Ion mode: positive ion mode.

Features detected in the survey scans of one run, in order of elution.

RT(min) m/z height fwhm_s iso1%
17.53 504.463 3.9e1 4 -
17.54 677.677 9.8e1 5 -
17.54 514.535 5.6e1 4 -
17.54 605.896 3.6e1 5 -
17.55 603.562 1.1e2 6 -
17.55 565.539 1.0e2 4 -
17.55 520.488 8.8e1 4 -
17.55 714.683 8.6e1 19 -
17.55 115.087 8.5e1 6 -
17.55 492.459 6.1e1 8 -
17.55 528.545 5.7e1 4 -
17.55 406.339 4.9e1 4 -
17.56 526.532 9.7e1 9 -
17.56 547.509 5.4e1 4 -
17.56 509.475 5.0e1 5 -
17.56 504.450 4.3e1 5 -
17.56 452.420 3.2e1 10 -
17.56 566.896 9.8e1 5 -
17.56 643.589 9.1e1 5 -
17.56 496.484 6.5e1 6 -
17.56 498.506 5.7e1 7 -
17.56 500.525 4.0e1 3 -
17.56 129.992 4.0e1 4 -
17.57 522.506 1.0e2 7 -
17.57 533.477 5.0e1 6 -
17.58 631.591 9.6e1 3 -
17.58 625.542 3.9e1 5 -
17.59 673.640 9.1e1 10 -
17.59 629.579 8.7e1 11 -
17.59 544.477 4.4e1 7 -
17.59 1110.812 3.6e1 3 -
17.59 531.503 2.9e1 4 -
17.60 146.986 6.9e1 6 -
17.60 781.210 6.2e1 3 -
17.61 699.655 7.4e1 5 -
17.61 520.495 6.5e1 8 -
17.61 1006.782 5.4e1 5 -
17.61 667.650 8.1e1 5 -
17.61 547.486 7.3e1 4 -
17.61 530.472 3.3e1 4 -
17.62 628.588 7.2e1 4 -
17.62 406.331 4.1e1 5 -
17.63 802.804 6.4e1 4 -
17.63 605.912 5.6e1 6 -
17.63 1518.719 5.4e1 4 -
17.64 692.714 7.9e1 5 -
17.64 640.618 7.1e1 4 -
17.64 537.921 5.5e1 12 -
17.64 870.792 5.3e1 8 -
17.64 896.805 3.4e1 4 -
17.65 579.574 9.1e1 5 -
17.65 469.931 7.3e1 2 -
17.65 683.634 7.3e1 6 -
17.66 609.606 1.2e2 3 -
17.66 1314.780 7.2e1 7 -
17.66 809.855 7.0e1 3 -
17.66 1450.743 6.1e1 3 -
17.66 673.898 6.0e1 4 -
17.67 672.646 1.1e2 9 -
17.67 1314.766 9.1e1 6 -
17.67 786.809 5.2e1 6 -
17.67 737.741 2.9e1 3 -
17.67 1414.679 2.9e1 6 -
17.67 543.469 2.6e1 5 -
17.67 616.576 1.1e2 5 -
17.67 657.599 8.5e1 3 -
17.67 1382.769 6.2e1 4 -
17.67 945.849 5.2e1 3 -
17.67 1058.766 2.9e1 4 -
17.68 602.575 1.1e2 4 -
17.68 617.575 9.7e1 6 -
17.68 728.696 8.1e1 4 -
17.68 1013.832 5.2e1 4 -
17.68 401.952 4.3e1 7 -
17.69 668.628 9.9e1 8 -
17.69 703.664 6.7e1 6 -
17.69 539.531 6.7e1 4 -
17.69 699.661 6.2e1 5 -
17.69 1081.823 4.7e1 6 -
17.69 491.446 2.9e1 6 -
17.69 800.818 2.9e1 5 -
17.70 647.621 1.2e2 5 -
17.70 623.630 1.1e2 4 -
17.70 621.601 1.0e2 4 -
17.70 687.654 8.2e1 5 -
17.70 975.801 3.4e1 5 -
17.71 704.709 1.1e2 4 -
17.71 688.660 1.1e2 4 -
17.71 720.725 8.6e1 3 -
17.71 507.456 3.8e1 6 -
17.71 470.477 3.4e1 6 -
17.72 663.659 1.2e2 7 -
17.72 675.650 1.2e2 7 -
17.72 641.562 7.0e1 5 -
17.72 707.688 6.2e1 5 -
17.72 399.310 2.3e1 6 -
17.72 656.614 9.9e1 7 -
17.72 684.640 8.5e1 10 -
17.72 547.507 6.5e1 3 -
17.72 584.630 4.5e1 5 -
